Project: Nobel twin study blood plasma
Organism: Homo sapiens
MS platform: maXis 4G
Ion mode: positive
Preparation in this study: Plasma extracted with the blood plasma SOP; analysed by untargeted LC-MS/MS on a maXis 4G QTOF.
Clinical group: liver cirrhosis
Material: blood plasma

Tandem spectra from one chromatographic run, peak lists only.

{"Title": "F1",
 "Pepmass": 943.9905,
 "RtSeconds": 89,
 "data": [[126.0737, 114], [146.0592, 189], [183.0666, 132], [188.0734, 831], [189.0834, 171], [205.1007, 913], [221.0935, 150], [226.9577, 136], [227.0793, 492], [261.0525, 121], [344.0198, 139], [376.0949, 232], [409.1785, 164], [410.1819, 125], [417.0179, 118], [446.5116, 164], [447.0588, 107], [447.1111, 150], [457.9131, 107], [463.1007, 243], [513.2335, 107], [531.1718, 121], [547.0565, 107], [549.1121, 182], [571.0355, 107], [597.1257, 107], [599.1963, 143], [605.1675, 111], [662.1428, 128], [693.2159, 175], [694.1543, 128], [702.1262, 153], [715.0900, 111], [922.0145, 146], [930.2010, 125], [943.9871, 999]]}

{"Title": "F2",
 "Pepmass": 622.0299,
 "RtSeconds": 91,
 "data": [[125.9905, 18], [185.9480, 30], [186.9638, 17], [188.0717, 42], [191.9603, 13], [205.0864, 20], [221.9363, 19], [225.9294, 14], [227.9256, 23], [245.9379, 53], [247.9308, 36], [248.9189, 20], [248.9848, 14], [265.9432, 17], [267.9373, 48], [269.9398, 24], [274.9295, 15], [287.8836, 14], [287.9457, 21], [289.9483, 28], [290.9283, 24], [311.9549, 13], [329.9574, 30], [331.9581, 21], [351.9618, 17], [370.9488, 15], [384.8477, 13], [393.9702, 22], [413.9771, 16], [425.9966, 13], [455.9856, 28], [475.9936, 35], [477.9859, 13], [540.0074, 104], [558.0137, 59], [622.0293, 999]]}

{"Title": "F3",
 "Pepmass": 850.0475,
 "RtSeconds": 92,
 "data": [[153.0084, 32], [155.0006, 26], [164.9620, 32], [175.0275, 26], [175.9924, 35], [178.0062, 25], [202.9281, 32], [212.9204, 38], [216.9584, 24], [227.9284, 53], [228.9113, 24], [242.1199, 33], [245.9342, 41], [246.9311, 35], [247.9324, 24], [248.8460, 32], [249.8970, 26], [279.9825, 27], [298.9641, 27], [336.0250, 26], [372.9978, 23], [392.0226, 26], [397.8937, 29], [420.7896, 23], [432.9319, 26], [433.9121, 24], [440.0915, 24], [506.5019, 26], [564.9868, 28], [641.1060, 33], [675.9839, 27], [677.9798, 33], [807.9062, 29], [808.0021, 999], [809.0101, 182], [850.0477, 237]]}

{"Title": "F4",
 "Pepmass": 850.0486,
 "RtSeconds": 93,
 "data": [[125.9906, 21], [134.0639, 26], [169.9604, 21], [182.9912, 23], [193.0951, 22], [206.0986, 22], [208.9800, 26], [212.9181, 49], [227.9259, 54], [231.9203, 21], [243.9427, 26], [244.9350, 30], [245.9359, 68], [248.9170, 26], [299.9273, 29], [321.1194, 23], [326.0753, 25], [359.9564, 22], [429.9525, 23], [451.9563, 35], [489.0999, 22], [524.9446, 23], [544.9526, 24], [563.9648, 32], [636.9379, 25], [655.9875, 21], [659.0625, 22], [675.2094, 22], [675.9870, 53], [808.0013, 999], [809.0074, 152], [850.0445, 122]]}

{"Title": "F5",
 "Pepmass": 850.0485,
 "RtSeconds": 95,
 "data": [[155.9863, 61], [211.0034, 24], [225.9278, 25], [227.9241, 32], [230.9371, 37], [232.9200, 46], [236.9605, 22], [245.9380, 58], [246.9210, 32], [248.9167, 39], [254.9677, 22], [259.9552, 22], [299.9306, 43], [300.9276, 26], [311.9077, 25], [339.0444, 33], [391.9362, 24], [411.9385, 67], [431.9450, 22], [461.9459, 24], [523.9481, 29], [583.9691, 32], [597.9463, 22], [632.0598, 26], [635.0245, 29], [643.5626, 24], [675.9757, 85], [676.9829, 26], [747.5834, 26], [777.9205, 32], [807.7448, 32], [807.8508, 38], [808.0010, 999], [808.9983, 148], [810.0265, 42], [850.0389, 186]]}

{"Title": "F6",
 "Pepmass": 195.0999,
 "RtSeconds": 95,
 "data": [[107.0527, 127], [116.9837, 83], [117.0603, 145], [119.0866, 86], [125.0260, 76], [128.9850, 124], [132.9069, 90], [135.0447, 403], [146.9462, 114], [148.0757, 124], [150.0657, 121], [152.9510, 107], [154.0945, 148], [154.1179, 138], [170.1324, 90], [177.0493, 162], [179.0245, 83], [180.0752, 96], [192.9895, 103], [195.1013, 999]]}

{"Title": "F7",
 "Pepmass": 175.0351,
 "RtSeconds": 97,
 "data": [[86.0043, 152], [97.0301, 140], [105.0678, 92], [114.9964, 173], [120.0237, 112], [122.0208, 128], [128.0493, 136], [131.9301, 84], [134.9736, 116], [138.0702, 128], [150.9867, 152], [152.9523, 132], [153.0681, 120], [175.0344, 999]]}

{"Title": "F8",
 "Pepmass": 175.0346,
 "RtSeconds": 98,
 "data": [[84.9608, 80], [92.9012, 131], [95.0870, 115], [106.9927, 99], [116.0707, 144], [128.0499, 185], [132.9580, 77], [133.9300, 83], [142.9563, 144], [146.0626, 243], [149.0198, 102], [149.9462, 70], [151.9400, 93], [157.9909, 102], [175.0337, 999]]}

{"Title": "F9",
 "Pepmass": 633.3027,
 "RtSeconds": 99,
 "data": [[151.0790, 119], [165.0890, 226], [192.1033, 462], [192.1453, 110], [198.1002, 160], [215.1124, 126], [220.1004, 101], [221.1025, 145], [234.1516, 229], [235.1477, 129], [262.1419, 713], [265.0089, 79], [277.8659, 132], [295.0892, 107], [305.9428, 226], [336.0545, 157], [351.9537, 101], [354.9521, 97], [361.0525, 110], [374.9590, 119], [376.9246, 126], [381.9533, 91], [438.1778, 459], [439.1913, 88], [447.0763, 94], [457.2741, 97], [459.1176, 107], [480.0096, 107], [505.5248, 113], [521.5964, 113], [526.5055, 85], [534.9280, 91], [573.0327, 132], [596.9467, 126], [602.9529, 116], [633.3085, 999]]}

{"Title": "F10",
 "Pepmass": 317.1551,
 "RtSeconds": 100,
 "data": [[85.0667, 108], [86.0337, 116], [98.0291, 102], [115.0414, 199], [122.0688, 111], [131.0331, 102], [138.0914, 119], [141.0139, 147], [147.9925, 108], [149.0210, 119], [150.0796, 105], [159.0300, 338], [159.0632, 288], [165.0917, 824], [176.0810, 108], [177.0748, 116], [178.0869, 116], [184.1738, 113], [190.0791, 105], [192.1064, 324], [198.0898, 125], [211.0904, 238], [216.1226, 999], [220.2112, 105], [227.1236, 133], [229.1404, 127], [235.1481, 125], [239.0936, 169], [252.1052, 149], [254.1119, 119], [257.2456, 169], [262.1464, 548], [263.1477, 133], [298.1270, 122], [314.9615, 105], [315.1333, 495]]}

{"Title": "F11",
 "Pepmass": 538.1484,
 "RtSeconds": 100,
 "data": [[120.0779, 54], [136.0746, 255], [137.0825, 99], [150.0926, 62], [151.0800, 94], [151.0991, 184], [165.0618, 122], [166.0771, 78], [168.1003, 125], [180.0473, 267], [181.0515, 83], [195.0222, 150], [198.0595, 999], [199.0641, 91], [208.0613, 80], [232.9203, 59], [246.9248, 60], [254.9943, 54], [292.9884, 67], [304.9614, 65], [308.9256, 55], [314.1512, 65], [341.1017, 127], [359.1326, 57], [362.1196, 54], [388.0731, 57], [417.0173, 91], [474.1250, 94], [488.9737, 63], [495.7286, 78], [498.4987, 98], [504.0435, 55], [507.5092, 168], [512.8721, 73], [536.2336, 73], [538.1526, 199]]}

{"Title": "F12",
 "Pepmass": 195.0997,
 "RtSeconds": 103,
 "data": [[85.0283, 48], [98.0594, 57], [108.9653, 45], [109.9588, 63], [111.0431, 61], [112.0308, 40], [113.0625, 73], [113.0875, 46], [113.9625, 57], [117.9090, 36], [124.1097, 61], [125.0199, 48], [129.0227, 48], [135.0431, 93], [137.9642, 42], [138.0605, 60], [139.0573, 76], [150.9810, 48], [154.1294, 67], [159.0242, 55], [168.0167, 52], [169.1317, 30], [170.0136, 70], [170.9725, 49], [173.0058, 75], [178.9942, 111], [180.1057, 46], [182.0112, 46], [195.0976, 999]]}

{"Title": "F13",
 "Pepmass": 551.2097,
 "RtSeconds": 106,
 "data": [[104.0559, 51], [116.9612, 51], [124.0577, 71], [133.9685, 95], [151.9805, 53], [169.0573, 49], [242.0805, 66], [243.2133, 53], [257.9953, 62], [282.1209, 67], [285.0045, 50], [287.1011, 999], [288.1042, 144], [308.0313, 69], [368.9369, 51], [379.9068, 53], [387.9966, 47], [395.4878, 47], [395.9912, 57], [397.9920, 55], [424.9942, 54], [453.9487, 53], [498.4885, 145], [501.5160, 50], [502.4899, 54], [507.5005, 82], [512.9180, 53], [526.4936, 49], [526.9306, 57], [526.9900, 402], [527.4835, 215], [528.5045, 66], [530.1285, 63], [531.6045, 66], [534.9861, 66], [540.5120, 109]]}

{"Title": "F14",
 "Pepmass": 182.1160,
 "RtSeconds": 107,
 "data": [[89.9435, 58], [91.0562, 524], [95.9752, 78], [98.9718, 91], [107.0871, 149], [111.9468, 103], [113.9620, 359], [115.9824, 123], [116.9450, 91], [123.0428, 87], [124.9938, 133], [125.0080, 103], [132.9723, 97], [139.9555, 91], [141.9592, 999], [142.9561, 223], [143.0397, 129], [155.0710, 207], [156.1364, 100], [157.9763, 133], [159.9707, 727], [161.9441, 74], [161.9740, 110], [167.0015, 91], [167.9776, 91], [170.0495, 139], [177.9803, 107], [179.0261, 103], [179.0458, 129]]}

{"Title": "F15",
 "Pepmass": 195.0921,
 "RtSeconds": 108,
 "data": [[88.9543, 15], [98.9880, 8], [100.0417, 17], [110.0741, 13], [115.0745, 15], [123.0433, 22], [127.0776, 18], [138.0669, 227], [139.0387, 13], [139.0742, 28], [140.0664, 8], [152.9531, 21], [167.1209, 14], [170.0198, 9], [170.9644, 16], [177.0519, 12], [177.1349, 20], [178.0370, 9], [179.1411, 15], [179.7963, 7], [180.0497, 36], [181.0127, 20], [185.0250, 10], [188.9933, 9], [195.0906, 999]]}

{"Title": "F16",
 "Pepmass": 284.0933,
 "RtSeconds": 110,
 "data": [[80.9443, 276], [81.0699, 356], [91.0596, 379], [102.0528, 448], [114.9690, 712], [123.1160, 138], [135.0431, 402], [138.0899, 609], [142.0161, 344], [144.9753, 321], [149.0625, 368], [166.0523, 850], [181.0132, 344], [188.0642, 287], [189.0909, 321], [201.0891, 184], [206.0321, 321], [211.0207, 597], [220.0285, 471], [221.0019, 413], [225.0698, 551], [232.1253, 402], [234.0277, 539], [235.0119, 138], [236.0378, 425], [242.0734, 218], [247.2440, 792], [250.1467, 299], [250.7676, 586], [252.0469, 448], [259.1029, 310], [265.1180, 287], [270.0713, 999], [275.0547, 356]]}

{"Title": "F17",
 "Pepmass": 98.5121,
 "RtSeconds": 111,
 "data": [[78.9946, 90], [87.0044, 999], [95.0113, 125], [96.0091, 541]]}

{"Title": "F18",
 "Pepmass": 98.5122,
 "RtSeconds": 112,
 "data": [[87.0044, 999], [96.0109, 445], [96.0340, 115]]}

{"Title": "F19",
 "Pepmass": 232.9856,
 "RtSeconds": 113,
 "data": [[81.0683, 60], [84.9600, 109], [114.9538, 79], [116.0177, 51], [125.0963, 62], [125.9825, 34], [135.0837, 66], [145.0201, 155], [153.0316, 241], [155.0759, 53], [163.0240, 68], [176.9796, 72], [189.9620, 40], [194.0995, 43], [197.0668, 83], [197.1141, 32], [199.8115, 30], [209.1002, 70], [215.0212, 36], [223.0894, 62], [232.9865, 999]]}

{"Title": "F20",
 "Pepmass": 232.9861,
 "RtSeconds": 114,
 "data": [[97.0639, 38], [111.1194, 42], [125.9349, 54], [125.9637, 27], [131.0647, 25], [134.9864, 30], [143.9940, 39], [153.0311, 224], [160.1135, 22], [160.9657, 38], [172.9928, 36], [176.1257, 35], [190.9621, 69], [191.0108, 21], [213.9290, 26], [215.1288, 35], [232.9875, 999]]}

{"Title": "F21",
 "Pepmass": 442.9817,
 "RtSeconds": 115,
 "data": [[150.0427, 68], [153.0275, 104], [211.0023, 88], [224.0736, 74], [232.8089, 93], [232.9868, 999], [233.9908, 30], [234.9801, 156], [244.1358, 99], [250.9947, 77], [263.9905, 57], [281.1058, 88], [299.0554, 101], [313.0705, 126], [324.1525, 63], [337.0808, 123], [346.9407, 96], [349.9857, 88], [357.0361, 47], [361.7493, 47], [362.1263, 88], [395.0731, 79]]}

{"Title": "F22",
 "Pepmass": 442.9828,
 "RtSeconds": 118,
 "data": [[158.0550, 74], [199.0355, 81], [199.1421, 98], [208.8852, 120], [209.9879, 81], [223.9661, 49], [227.9751, 88], [232.9129, 127], [232.9565, 98], [232.9866, 999], [233.9845, 162], [237.1260, 127], [241.9796, 113], [256.1091, 158], [267.0053, 56], [273.0677, 70], [275.1782, 91], [280.0550, 102], [280.9954, 109], [312.2021, 84], [313.1612, 155], [321.1581, 39], [335.1068, 88], [340.0661, 84], [380.9095, 88], [397.1844, 137], [404.9900, 123], [407.1732, 176]]}

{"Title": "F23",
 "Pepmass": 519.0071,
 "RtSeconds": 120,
 "data": [[147.0773, 120], [164.0645, 137], [210.0880, 148], [223.0410, 124], [231.1088, 96], [235.0553, 124], [239.9644, 96], [257.1495, 137], [259.0212, 113], [286.8682, 124], [305.2478, 106], [307.0841, 117], [309.1454, 127], [319.0826, 113], [321.9323, 96], [325.0966, 117], [329.0679, 158], [353.1284, 113], [354.1534, 158], [368.9638, 117], [370.0553, 100], [378.9018, 100], [392.9137, 103], [406.8341, 168], [412.1194, 161], [428.6861, 103], [442.0468, 113], [451.4852, 192], [456.2091, 106], [466.0908, 100], [480.1140, 151], [480.7039, 127], [498.4902, 618], [499.5013, 124], [507.4984, 999], [509.9705, 100]]}

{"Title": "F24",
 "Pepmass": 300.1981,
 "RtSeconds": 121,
 "data": [[123.1144, 248], [140.1472, 137], [143.0959, 151], [148.9919, 122], [151.0731, 126], [152.0690, 187], [154.9428, 147], [159.0680, 180], [171.1219, 119], [181.0188, 68], [181.1257, 122], [189.0247, 140], [193.1372, 309], [195.1215, 133], [198.9844, 97], [202.1079, 198], [205.1001, 119], [211.0638, 155], [211.9822, 151], [216.1246, 72], [217.1279, 111], [232.9951, 144], [234.0234, 140], [239.1137, 119], [241.0997, 133], [245.1494, 349], [250.1510, 349], [257.0315, 72], [259.0797, 144], [265.0027, 104], [265.1067, 137], [273.0702, 119], [284.2737, 176], [300.1973, 999]]}

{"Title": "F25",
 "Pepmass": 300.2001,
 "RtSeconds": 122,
 "data": [[96.0909, 354], [97.0563, 318], [102.0910, 575], [115.0415, 195], [123.0088, 177], [123.1208, 221], [124.9878, 300], [128.0657, 256], [138.9050, 327], [140.1506, 398], [143.0970, 362], [144.0952, 345], [145.0504, 239], [151.9524, 203], [153.0500, 318], [167.0717, 106], [175.0934, 159], [196.9532, 345], [203.1095, 124], [227.1417, 186], [229.9164, 195], [230.9332, 168], [243.0439, 521], [248.2239, 292], [250.1239, 362], [250.9667, 159], [255.1195, 265], [259.0177, 150], [272.1639, 265], [275.9479, 292], [281.1483, 186], [282.0949, 212], [300.1978, 999]]}

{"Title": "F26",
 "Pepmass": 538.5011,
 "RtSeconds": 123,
 "data": [[155.0804, 183], [156.9326, 147], [174.0502, 147], [180.0016, 174], [185.9469, 125], [187.0244, 174], [188.0589, 125], [190.9426, 187], [242.1283, 170], [245.1946, 134], [255.1172, 116], [287.0992, 165], [290.9632, 156], [309.0685, 165], [312.1301, 241], [318.9828, 192], [326.8754, 147], [336.8321, 107], [347.0736, 152], [350.9827, 134], [356.0133, 161], [357.0113, 120], [391.9377, 165], [420.0349, 138], [452.9287, 183], [454.9241, 201], [456.7690, 152], [470.9095, 129], [471.5089, 107], [498.4808, 343], [499.0109, 232], [499.4980, 161], [507.4973, 999], [507.9580, 236], [508.1798, 134], [510.0022, 156]]}

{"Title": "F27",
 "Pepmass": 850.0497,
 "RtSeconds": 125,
 "data": [[155.0011, 30], [175.9882, 59], [212.9770, 45], [216.9573, 41], [226.9116, 30], [227.9276, 51], [228.9086, 68], [234.9660, 31], [236.9514, 35], [245.9382, 30], [247.0108, 35], [249.9543, 48], [256.0830, 40], [274.9453, 30], [299.9271, 30], [319.9300, 54], [321.8125, 30], [321.9746, 34], [359.9526, 36], [389.0367, 40], [431.9449, 77], [449.9755, 46], [451.9498, 31], [460.9485, 31], [481.9711, 36], [543.9633, 31], [599.8306, 42], [655.9780, 42], [675.9802, 106], [697.9817, 37], [720.8241, 39], [807.9066, 31], [808.0002, 999], [809.0030, 105], [810.0085, 35], [812.1783, 31]]}

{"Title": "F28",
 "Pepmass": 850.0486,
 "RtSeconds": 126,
 "data": [[153.9873, 30], [161.0329, 35], [165.9422, 32], [167.9413, 50], [183.9570, 28], [197.9486, 33], [208.9662, 31], [215.9644, 26], [249.9006, 28], [277.9484, 32], [279.0940, 42], [288.0523, 31], [339.9352, 43], [347.0020, 39], [391.9599, 29], [432.8849, 27], [437.0324, 27], [447.0256, 36], [475.2002, 35], [493.9459, 30], [527.7952, 40], [543.9645, 57], [568.9929, 31], [627.0352, 35], [627.8510, 28], [660.8186, 33], [675.9819, 46], [695.9389, 28], [775.9666, 35], [807.5444, 27], [807.7853, 29], [807.8419, 37], [807.9966, 999], [809.0096, 121], [833.3625, 27], [850.0505, 172]]}

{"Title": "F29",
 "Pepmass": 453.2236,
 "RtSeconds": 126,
 "data": [[137.0580, 25], [151.0749, 40], [172.0783, 29], [197.0984, 22], [203.1005, 32], [204.1054, 25], [234.1342, 83], [235.1381, 21], [246.1507, 97], [247.1542, 37], [250.1775, 20], [277.1925, 999], [278.1936, 177], [451.2116, 21], [453.2243, 778]]}

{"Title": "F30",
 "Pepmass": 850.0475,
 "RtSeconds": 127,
 "data": [[132.0468, 35], [185.9465, 31], [213.9752, 32], [232.9280, 41], [243.1382, 34], [245.9397, 88], [248.0003, 42], [266.9279, 31], [268.0041, 43], [325.9647, 40], [359.9488, 44], [458.8821, 31], [469.9517, 32], [495.9495, 38], [503.1283, 36], [505.9624, 31], [526.9227, 36], [527.9047, 32], [543.9649, 61], [563.9648, 50], [590.0972, 42], [630.9260, 33], [635.9521, 32], [636.7386, 37], [658.8981, 35], [675.9872, 105], [696.0224, 32], [705.1894, 32], [720.2858, 34], [780.6179, 42], [807.9994, 999], [808.9973, 111], [809.0436, 52], [810.0041, 47], [814.9177, 36], [850.0413, 218]]}

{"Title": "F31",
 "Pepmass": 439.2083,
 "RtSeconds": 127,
 "data": [[108.0591, 53], [113.0229, 57], [153.0591, 55], [171.0836, 60], [187.1110, 69], [202.0861, 57], [204.9415, 75], [215.0889, 48], [219.1185, 64], [220.1241, 67], [232.1189, 60], [235.0087, 64], [246.1525, 85], [249.1016, 48], [255.1293, 53], [255.8798, 57], [263.1734, 405], [274.9585, 59], [282.9150, 69], [298.2997, 60], [305.1816, 66], [325.8361, 50], [327.0698, 55], [331.2185, 89], [343.0578, 71], [366.1549, 62], [379.0210, 53], [381.0716, 62], [395.8107, 46], [400.9036, 69], [419.1040, 69], [421.3043, 59], [423.2947, 60], [433.7441, 48], [437.2360, 999], [439.2073, 376]]}

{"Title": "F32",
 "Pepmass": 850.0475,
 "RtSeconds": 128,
 "data": [[175.9912, 40], [183.9522, 35], [187.9816, 37], [206.9964, 48], [225.9362, 67], [228.9149, 65], [245.9378, 40], [258.9621, 38], [299.9304, 35], [304.8315, 36], [317.9386, 82], [352.0397, 34], [360.9361, 56], [373.9686, 36], [398.1768, 38], [449.9614, 37], [451.9495, 34], [453.0558, 39], [453.9483, 35], [471.9332, 39], [477.0135, 35], [513.1655, 35], [543.9601, 82], [563.9592, 68], [587.8451, 33], [613.0930, 35], [637.8789, 39], [645.6569, 41], [670.1568, 35], [675.9788, 155], [695.9998, 50], [808.0018, 999], [808.1521, 37], [809.0023, 234], [809.9969, 39], [850.0515, 135]]}

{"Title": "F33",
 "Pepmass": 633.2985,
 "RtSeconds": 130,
 "data": [[119.0494, 85], [121.0661, 54], [134.0749, 125], [150.0651, 196], [165.0907, 992], [166.0958, 125], [168.0676, 85], [202.0791, 110], [235.1308, 83], [246.1421, 69], [247.1356, 97], [250.0780, 68], [288.9813, 56], [299.0626, 61], [305.1550, 58], [305.1870, 748], [381.9529, 61], [427.1182, 54], [439.9867, 71], [443.2078, 58], [445.9718, 68], [457.2713, 650], [458.2787, 193], [460.2853, 75], [464.0827, 69], [470.0116, 52], [481.2174, 90], [489.9815, 66], [500.2655, 56], [573.2288, 56], [590.9081, 56], [593.4973, 80], [604.9777, 71], [609.9885, 80], [631.2385, 76], [633.3079, 999]]}

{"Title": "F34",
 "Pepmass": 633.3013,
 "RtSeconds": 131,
 "data": [[140.0156, 22], [150.0666, 51], [165.0925, 387], [166.0965, 29], [172.0720, 14], [175.0787, 25], [179.0865, 18], [185.0921, 14], [189.0938, 26], [227.0423, 17], [233.1365, 19], [235.1307, 28], [247.1498, 17], [277.0535, 19], [305.1897, 122], [306.1824, 41], [327.1417, 17], [334.1413, 15], [344.1483, 15], [374.9655, 18], [418.9410, 21], [454.9718, 20], [457.2260, 28], [457.2716, 354], [458.2766, 89], [481.2121, 29], [485.4482, 24], [492.9462, 17], [514.8448, 14], [539.0583, 22], [554.9517, 24], [580.5406, 18], [593.0984, 16], [594.5162, 18], [598.2177, 16], [633.3004, 999]]}

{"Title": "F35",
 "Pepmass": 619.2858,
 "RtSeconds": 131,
 "data": [[147.9496, 134], [150.0666, 223], [165.0915, 779], [166.0985, 237], [192.1037, 264], [210.9218, 233], [227.9260, 220], [227.9903, 144], [229.9223, 158], [232.9220, 323], [245.9369, 302], [246.9833, 161], [248.9111, 220], [269.9351, 481], [270.9267, 213], [287.9509, 141], [289.9449, 312], [290.9264, 203], [309.8695, 151], [316.9467, 216], [329.9602, 209], [331.9573, 309], [332.9395, 227], [336.9505, 155], [355.1572, 141], [393.9706, 206], [395.9620, 185], [415.9763, 295], [443.2588, 748], [444.2546, 209], [455.9901, 196], [476.9836, 278], [477.9880, 281], [539.9984, 786], [558.0302, 412], [619.2869, 999]]}

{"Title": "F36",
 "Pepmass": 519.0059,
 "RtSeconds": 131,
 "data": [[102.0556, 158], [124.0413, 102], [175.0293, 121], [205.0410, 132], [213.0078, 128], [229.9318, 173], [235.0102, 128], [250.9095, 106], [259.0245, 117], [264.0664, 75], [279.0642, 136], [297.0700, 98], [306.3072, 181], [316.9514, 140], [319.0604, 147], [322.8399, 147], [325.1030, 192], [352.9766, 90], [354.8257, 113], [360.9310, 132], [377.4664, 151], [386.4758, 106], [395.4836, 121], [403.2304, 124], [425.0132, 98], [454.9454, 132], [463.0044, 106], [476.2693, 106], [483.1988, 98], [498.4908, 554], [503.3164, 147], [507.4537, 102], [507.4958, 999], [507.9842, 151], [516.4799, 136], [518.9995, 106]]}

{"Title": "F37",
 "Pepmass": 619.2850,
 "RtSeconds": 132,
 "data": [[112.0279, 87], [149.0138, 87], [150.0680, 171], [165.0901, 961], [166.0951, 194], [167.1014, 85], [167.9433, 78], [185.9814, 80], [192.1008, 113], [224.9814, 102], [225.9264, 187], [227.9252, 272], [241.9394, 118], [247.9342, 125], [248.9203, 84], [261.0739, 96], [267.9410, 169], [271.9326, 138], [287.9491, 80], [289.9377, 122], [292.1711, 74], [311.9461, 78], [330.9697, 89], [331.9587, 151], [332.9366, 78], [351.9542, 78], [393.9729, 242], [416.9792, 134], [443.2586, 463], [444.2582, 154], [455.9858, 80], [475.9886, 131], [477.9951, 193], [540.0168, 167], [558.0116, 247], [619.2849, 999]]}

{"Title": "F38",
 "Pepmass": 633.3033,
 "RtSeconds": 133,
 "data": [[133.0681, 34], [134.0724, 35], [135.0448, 23], [135.0829, 27], [137.0562, 24], [139.0080, 26], [150.0692, 107], [150.9974, 21], [151.0689, 26], [152.0860, 25], [165.0912, 604], [166.0961, 43], [167.0992, 23], [167.1227, 23], [177.0896, 39], [188.0656, 21], [217.0888, 21], [230.1139, 27], [235.1298, 28], [247.1479, 42], [282.3545, 23], [300.1139, 21], [305.1870, 167], [306.1899, 25], [311.9633, 32], [321.9625, 25], [347.0598, 23], [349.9764, 38], [457.2684, 542], [458.2733, 78], [481.2108, 43], [484.8383, 21], [509.8540, 21], [535.4059, 39], [630.8411, 29], [633.3014, 999]]}

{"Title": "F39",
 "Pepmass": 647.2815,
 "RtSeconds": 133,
 "data": [[150.0708, 164], [165.0915, 999], [175.0835, 221], [187.0137, 190], [233.9677, 225], [247.0935, 141], [247.1488, 128], [269.9771, 106], [319.1731, 230], [320.8792, 106], [321.1295, 106], [334.9468, 150], [338.0930, 137], [376.7893, 115], [394.0922, 128], [403.1259, 159], [421.9810, 119], [437.2007, 124], [462.8635, 124], [471.2500, 393], [472.2486, 124], [495.7758, 124], [499.4081, 141], [512.9391, 172], [525.1018, 137], [529.1999, 119], [533.0661, 110], [568.9929, 137], [598.5278, 168], [599.7407, 150], [601.4810, 124], [607.2933, 150], [627.3151, 119], [643.9980, 274], [645.0182, 150], [647.2755, 791]]}

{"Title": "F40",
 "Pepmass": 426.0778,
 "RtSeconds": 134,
 "data": [[121.0661, 79], [136.0738, 82], [138.0153, 98], [150.0470, 72], [150.0816, 82], [165.0671, 166], [166.0282, 79], [182.0600, 163], [183.0677, 156], [185.0558, 91], [187.0151, 114], [205.0133, 49], [211.0233, 75], [212.9060, 65], [241.1125, 98], [244.9709, 37], [249.1117, 121], [289.9600, 86], [298.1137, 61], [313.1205, 72], [314.1104, 77], [337.1804, 56], [341.2149, 54], [346.0446, 51], [346.1265, 651], [347.1207, 140], [348.1086, 68], [348.1324, 49], [355.1885, 51], [380.1089, 112], [383.8987, 54], [408.0344, 72], [421.1833, 42], [423.9975, 68], [424.1661, 54], [426.0817, 999]]}
